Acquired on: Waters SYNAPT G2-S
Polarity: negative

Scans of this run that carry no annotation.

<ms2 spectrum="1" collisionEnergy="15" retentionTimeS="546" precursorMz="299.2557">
<Mz>85.9469 90.0118 184.0145 186.9382 197.1894 199.0323 281.2446 299.2548</Mz>
<abundance>47 63 145 85 47 120 79 999</abundance>
</ms2>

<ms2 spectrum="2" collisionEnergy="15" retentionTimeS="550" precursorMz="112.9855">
<Mz>97.9321 99.9250 100.9276 103.2070</Mz>
<abundance>889 999 185 242</abundance>
</ms2>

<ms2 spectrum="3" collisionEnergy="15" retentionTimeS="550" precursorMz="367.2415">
<Mz>102.9304 116.9279 149.0956 161.0969 166.8661 187.9431 192.9189 203.9603 239.1961 243.1961 249.2214 263.0363 279.1802 283.2643 299.2560</Mz>
<abundance>353 415 676 215 230 400 815 400 999 246 277 353 261 615 338</abundance>
</ms2>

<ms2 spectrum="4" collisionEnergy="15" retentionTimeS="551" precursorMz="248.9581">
<Mz>100.0625 112.9840 116.9256 192.0656 209.0991 220.0968 222.0790</Mz>
<abundance>780 562 812 500 999 937 843</abundance>
</ms2>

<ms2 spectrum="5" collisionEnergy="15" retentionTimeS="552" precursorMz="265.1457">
<Mz>96.9608 120.0524 163.1118 165.0373 200.1269 221.1547 223.2030 232.8268 247.8330 249.9997 265.1445</Mz>
<abundance>354 266 190 569 190 253 190 291 190 531 999</abundance>
</ms2>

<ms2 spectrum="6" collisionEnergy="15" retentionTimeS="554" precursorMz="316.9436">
<Mz>115.8732 116.9289 118.0404 139.0385 143.8946 176.8941 208.2512 232.1786 249.0799 272.2347</Mz>
<abundance>312 395 541 312 999 291 312 312 395 770</abundance>
</ms2>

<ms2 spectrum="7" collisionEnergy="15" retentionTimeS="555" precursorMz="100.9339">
<Mz>99.9270 100.9351</Mz>
<abundance>999 999</abundance>
</ms2>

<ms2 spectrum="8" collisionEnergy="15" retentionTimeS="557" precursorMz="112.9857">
<Mz>99.9255</Mz>
<abundance>999</abundance>
</ms2>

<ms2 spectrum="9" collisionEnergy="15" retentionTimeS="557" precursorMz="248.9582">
<Mz>123.9509 135.0433 176.9304 205.1155</Mz>
<abundance>618 618 999 618</abundance>
</ms2>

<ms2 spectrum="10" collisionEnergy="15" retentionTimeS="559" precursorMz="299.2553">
<Mz>95.0614 116.0502 142.9443 163.8851 166.9950 218.7909 232.9262 237.2175 259.0708 299.2550</Mz>
<abundance>212 240 267 185 536 249 415 175 406 999</abundance>
</ms2>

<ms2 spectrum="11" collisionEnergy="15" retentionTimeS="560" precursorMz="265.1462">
<Mz>87.8724 127.0521 132.9030 135.0089 135.0289 190.9774 195.0303 197.1885 207.0000 221.1553 223.2001 232.8239 237.0525 250.9512 251.1980 265.1461</Mz>
<abundance>458 339 322 407 593 254 288 390 373 305 475 356 390 475 983 999</abundance>
</ms2>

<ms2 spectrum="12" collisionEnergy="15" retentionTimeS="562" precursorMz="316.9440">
<Mz>98.0423 112.9878 116.9279 159.8916 199.8500 261.0548</Mz>
<abundance>444 999 638 777 721 500</abundance>
</ms2>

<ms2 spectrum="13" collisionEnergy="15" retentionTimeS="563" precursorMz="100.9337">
<Mz>99.9269</Mz>
<abundance>999</abundance>
</ms2>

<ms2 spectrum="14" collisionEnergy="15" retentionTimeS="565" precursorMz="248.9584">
<Mz>116.9289 148.8991 163.0315 166.9940 232.8290</Mz>
<abundance>387 344 754 999 285</abundance>
</ms2>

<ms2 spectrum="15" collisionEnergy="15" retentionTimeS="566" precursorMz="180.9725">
<Mz>109.0171</Mz>
<abundance>999</abundance>
</ms2>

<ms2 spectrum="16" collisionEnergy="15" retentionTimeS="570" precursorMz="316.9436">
<Mz>92.9188 99.9251 116.9293 161.9065 179.1934 179.8529 180.0539 189.1226 190.0986 199.8487 232.9865 250.9045 254.7876 277.0819 281.8549</Mz>
<abundance>348 434 999 760 326 391 652 521 673 348 326 391 478 478 652</abundance>
</ms2>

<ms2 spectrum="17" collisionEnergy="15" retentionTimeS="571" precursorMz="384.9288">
<Mz>112.9852 116.9282 116.9320 122.0245 136.8949 138.9065 138.9105 199.8632 214.0732 221.1128 248.7415 250.8387 258.8571 266.2178 272.7902 273.7843 275.3409 356.2185</Mz>
<abundance>297 999 913 340 297 324 370 354 552 311 311 311 382 368 552 305 297 694</abundance>
</ms2>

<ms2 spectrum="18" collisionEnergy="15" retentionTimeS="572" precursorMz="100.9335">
<Mz>76.4285 83.9335</Mz>
<abundance>999 999</abundance>
</ms2>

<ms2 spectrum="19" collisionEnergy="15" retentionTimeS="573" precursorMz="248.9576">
<Mz>125.9313 174.8686 195.0997 209.9632 211.0736 232.8301</Mz>
<abundance>652 695 739 825 999 869</abundance>
</ms2>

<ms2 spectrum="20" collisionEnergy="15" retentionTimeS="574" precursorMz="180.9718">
<Mz>114.9340 117.9289 143.8970 147.8935</Mz>
<abundance>466 999 473 473</abundance>
</ms2>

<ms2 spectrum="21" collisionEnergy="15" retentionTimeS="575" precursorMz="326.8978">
<Mz>55.0650 72.9904 99.9268 100.9324 101.0899 102.9309 102.9474 116.9274 116.9322 132.8983 161.1951 183.0072 183.8523 184.0154 214.0513 300.2546 308.7808 309.1080</Mz>
<abundance>290 496 920 363 399 419 278 999 439 327 448 484 411 536 363 327 351 327</abundance>
</ms2>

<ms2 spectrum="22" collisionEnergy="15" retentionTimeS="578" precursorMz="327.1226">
<Mz>101.9349 102.9412 102.9465 116.9286 135.0845 146.9400 149.0447 176.9317 184.0147 200.8506 220.8594 221.0534 256.0699 283.1362 283.1891 284.1317 301.2672 308.7907</Mz>
<abundance>414 357 202 999 180 144 153 180 190 244 190 316 307 262 208 253 162 162</abundance>
</ms2>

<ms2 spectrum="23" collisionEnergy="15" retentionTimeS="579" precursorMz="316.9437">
<Mz>64.9036 84.9377 99.9269 112.9855 116.9290 142.9258 187.0361 199.8515 204.9072 210.8470 225.2180 263.0966 272.8013</Mz>
<abundance>369 456 326 999 304 449 630 391 456 304 478 456 348</abundance>
</ms2>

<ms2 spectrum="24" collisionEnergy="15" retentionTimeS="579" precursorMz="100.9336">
<Mz>83.9320 84.1030 100.9324</Mz>
<abundance>499 288 999</abundance>
</ms2>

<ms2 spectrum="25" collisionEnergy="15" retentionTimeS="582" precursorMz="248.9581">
<Mz>78.0478 92.9021 112.9899 232.8258</Mz>
<abundance>516 826 741 999</abundance>
</ms2>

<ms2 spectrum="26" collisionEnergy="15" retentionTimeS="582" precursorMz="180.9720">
<Mz>71.9121 104.1213 143.8971</Mz>
<abundance>999 962 962</abundance>
</ms2>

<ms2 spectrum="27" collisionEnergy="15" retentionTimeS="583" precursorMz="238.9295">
<Mz>99.9250 100.9333 115.9185 115.9222 116.9205 118.9242 150.0561 151.0774 163.9689 176.0356 176.9273 207.0376</Mz>
<abundance>256 290 214 999 392 324 494 579 682 375 409 767</abundance>
</ms2>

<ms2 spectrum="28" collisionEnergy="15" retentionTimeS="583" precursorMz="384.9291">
<Mz>97.0053 112.9848 116.9308 119.1462 125.0204 136.8943 156.9986 162.9070 162.9632 183.8524 200.8523 206.8984 216.8879 224.8678 254.9835 267.2304 270.8660 298.8304</Mz>
<abundance>355 999 538 384 240 375 317 240 451 230 327 577 211 355 346 327 192 384</abundance>
</ms2>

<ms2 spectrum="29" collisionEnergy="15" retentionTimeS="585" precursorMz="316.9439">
<Mz>112.9847 116.9277 133.9805 161.8938 167.0388 179.0331 197.8559 216.8331 229.1590</Mz>
<abundance>253 999 277 180 457 265 217 541 265</abundance>
</ms2>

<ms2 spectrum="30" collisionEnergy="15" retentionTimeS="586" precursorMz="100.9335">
<Mz>63.5238 83.9320 100.9298</Mz>
<abundance>578 999 259</abundance>
</ms2>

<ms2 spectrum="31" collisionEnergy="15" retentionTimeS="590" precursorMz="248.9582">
<Mz>92.9188 99.9246 136.9344 159.8947 180.9450 182.0441 203.1003 232.8217</Mz>
<abundance>500 604 999 434 434 413 391 369</abundance>
</ms2>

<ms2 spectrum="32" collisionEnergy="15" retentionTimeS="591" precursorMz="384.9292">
<Mz>112.9860 116.9268 167.0308 199.8473 206.8517 206.8981 239.1068 267.7264 268.7380 298.8286</Mz>
<abundance>999 717 348 630 500 500 739 478 521 369</abundance>
</ms2>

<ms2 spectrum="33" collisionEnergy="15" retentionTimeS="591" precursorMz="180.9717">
<Mz>107.5270 116.9302 138.9116 163.8670</Mz>
<abundance>999 444 821 378</abundance>
</ms2>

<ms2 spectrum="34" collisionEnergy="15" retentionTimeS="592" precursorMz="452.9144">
<Mz>110.0474 112.9850 136.9081 138.9066 187.0360 192.0639 202.9684 206.8933 206.8987 216.8844 236.8382 242.2439 284.9510 303.9062 308.8118 341.0445 370.7311 437.1488</Mz>
<abundance>230 999 131 123 215 215 154 170 222 123 223 261 131 177 177 177 177 230</abundance>
</ms2>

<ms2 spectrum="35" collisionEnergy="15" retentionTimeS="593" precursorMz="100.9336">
<Mz>99.9252 100.9324</Mz>
<abundance>999 622</abundance>
</ms2>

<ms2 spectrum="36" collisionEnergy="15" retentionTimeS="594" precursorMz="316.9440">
<Mz>99.9268 108.0958 112.9881 116.9291 134.8965 160.8873 231.1059</Mz>
<abundance>446 115 128 999 135 108 196</abundance>
</ms2>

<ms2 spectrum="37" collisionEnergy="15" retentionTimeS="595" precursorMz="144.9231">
<Mz>100.9324</Mz>
<abundance>999</abundance>
</ms2>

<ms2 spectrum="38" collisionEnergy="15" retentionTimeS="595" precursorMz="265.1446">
<Mz>95.9558 96.9599 99.9261 112.0161 114.9490 116.9269 145.0418 159.8906 170.0792 199.8454 221.9837 226.9614 251.0466 265.1436</Mz>
<abundance>83 262 143 273 89 101 89 178 149 101 208 89 149 999</abundance>
</ms2>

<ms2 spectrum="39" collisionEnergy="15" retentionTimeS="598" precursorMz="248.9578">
<Mz>112.9852 132.0537 159.8902 159.8955 205.1221</Mz>
<abundance>593 798 345 999 387</abundance>
</ms2>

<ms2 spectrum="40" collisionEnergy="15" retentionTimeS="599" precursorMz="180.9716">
<Mz>82.1921 123.0128 164.8691</Mz>
<abundance>384 999 410</abundance>
</ms2>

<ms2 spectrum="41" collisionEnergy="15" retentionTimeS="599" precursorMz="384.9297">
<Mz>94.9166 96.1320 112.9850 115.9196 116.9280 124.0517 138.9098 181.9935 183.0110 206.8927 265.3179 297.9807 299.8095 326.0756</Mz>
<abundance>266 183 999 342 733 354 513 342 171 586 195 220 244 244</abundance>
</ms2>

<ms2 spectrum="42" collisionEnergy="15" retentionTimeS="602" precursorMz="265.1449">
<Mz>79.9573 96.9604 97.0392 97.0654 98.9652 105.0193 116.9278 118.0317 128.0345 131.8734 138.0183 153.0352 164.0329 185.0825 218.8525 236.0493 238.0630 265.1443</Mz>
<abundance>49 980 33 37 42 27 36 78 52 30 31 33 46 54 39 33 45 999</abundance>
</ms2>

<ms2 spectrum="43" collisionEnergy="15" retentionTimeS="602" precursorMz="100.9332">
<Mz>83.9298 100.9329</Mz>
<abundance>508 999</abundance>
</ms2>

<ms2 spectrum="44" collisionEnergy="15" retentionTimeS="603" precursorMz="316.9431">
<Mz>101.9341 112.9846 115.9208 116.9279 190.0652 199.8526 296.9753 304.0369</Mz>
<abundance>221 999 469 863 345 234 197 185</abundance>
</ms2>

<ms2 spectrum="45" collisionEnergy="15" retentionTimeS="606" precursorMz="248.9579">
<Mz>78.9568 162.0610 165.0691 183.1349 215.9405</Mz>
<abundance>949 799 949 849 999</abundance>
</ms2>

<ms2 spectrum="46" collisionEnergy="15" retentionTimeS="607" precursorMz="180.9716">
<Mz>74.6659 99.9273</Mz>
<abundance>999 799</abundance>
</ms2>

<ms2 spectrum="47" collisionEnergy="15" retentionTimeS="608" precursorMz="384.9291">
<Mz>84.9415 112.9853 128.9442 138.9111 167.0162 183.0481 200.0029 221.0649 256.2348 280.1664 291.1412 301.7327 322.1548 340.1529 340.1631 340.1722 341.1676 342.1635</Mz>
<abundance>349 471 154 292 357 219 154 195 665 203 179 300 406 218 999 555 999 211</abundance>
</ms2>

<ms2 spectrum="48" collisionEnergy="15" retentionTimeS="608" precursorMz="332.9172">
<Mz>96.9610 100.9345 112.9859 188.1171 188.9923 195.0653 196.0180 196.8652 203.0743 220.8463 226.9627 235.0804 265.1439 267.1447 267.1493 271.0814 313.2523 319.3710</Mz>
<abundance>112 78 126 335 252 73 141 145 281 78 131 112 999 125 245 92 107 87</abundance>
</ms2>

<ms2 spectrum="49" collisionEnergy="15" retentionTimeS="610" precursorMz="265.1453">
<Mz>79.9583 96.9596 97.1121 97.9604 98.9565 98.9653 159.8929 172.0899 194.0350 207.0111 210.0651 221.9977 265.1450</Mz>
<abundance>40 499 16 16 38 17 26 19 36 17 19 18 999</abundance>
</ms2>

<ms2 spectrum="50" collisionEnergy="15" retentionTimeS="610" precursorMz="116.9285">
<Mz>94.2917 99.9259 116.9259 116.9297</Mz>
<abundance>191 999 228 68</abundance>
</ms2>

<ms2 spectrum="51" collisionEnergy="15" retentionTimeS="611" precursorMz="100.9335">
<Mz>51.3225</Mz>
<abundance>999</abundance>
</ms2>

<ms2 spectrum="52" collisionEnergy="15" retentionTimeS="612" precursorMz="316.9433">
<Mz>114.9346 116.9281 123.0801 142.1809</Mz>
<abundance>695 652 652 999</abundance>
</ms2>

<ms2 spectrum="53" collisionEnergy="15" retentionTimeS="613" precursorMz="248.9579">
<Mz>99.9267 112.9842 121.0315 150.9573 159.8959 167.0326</Mz>
<abundance>356 280 519 420 539 999</abundance>
</ms2>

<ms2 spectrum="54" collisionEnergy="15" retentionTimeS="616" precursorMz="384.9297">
<Mz>68.9113 92.9180 100.9338 113.9883 116.0004 116.9278 120.9090 126.1166 138.9099 157.9312 174.0815 192.9146 206.8981 211.0725 284.8393 299.2094 380.7964</Mz>
<abundance>284 999 596 274 306 516 902 290 387 419 306 302 242 226 467 451 451</abundance>
</ms2>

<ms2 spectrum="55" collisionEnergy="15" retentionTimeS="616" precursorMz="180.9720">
<Mz>97.9318 116.9279 166.8635 166.9263</Mz>
<abundance>359 512 512 999</abundance>
</ms2>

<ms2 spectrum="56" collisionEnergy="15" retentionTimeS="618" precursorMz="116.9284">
<Mz>99.9252 99.9287 100.9267 116.9264</Mz>
<abundance>999 314 247 181</abundance>
</ms2>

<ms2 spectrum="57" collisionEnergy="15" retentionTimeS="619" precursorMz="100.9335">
<Mz>83.9320 100.9324 100.9368</Mz>
<abundance>529 999 683</abundance>
</ms2>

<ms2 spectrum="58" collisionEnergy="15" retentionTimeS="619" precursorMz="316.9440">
<Mz>92.9201 99.9255 112.9761 112.9854 116.9291 139.9077 161.0815 188.1314 190.0877 206.9682 216.0003 232.8255</Mz>
<abundance>926 463 999 508 999 682 999 609 707 463 463 536</abundance>
</ms2>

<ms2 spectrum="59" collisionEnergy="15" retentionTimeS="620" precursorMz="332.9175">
<Mz>98.9640 112.9846 161.9703 200.9949 202.1719 223.2065 258.9861 265.1458 266.1515 281.7456 283.2663 319.1866</Mz>
<abundance>114 108 138 155 180 84 144 999 185 138 108 132</abundance>
</ms2>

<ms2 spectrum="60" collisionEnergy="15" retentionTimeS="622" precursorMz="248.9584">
<Mz>101.9413 179.8438</Mz>
<abundance>789 999</abundance>
</ms2>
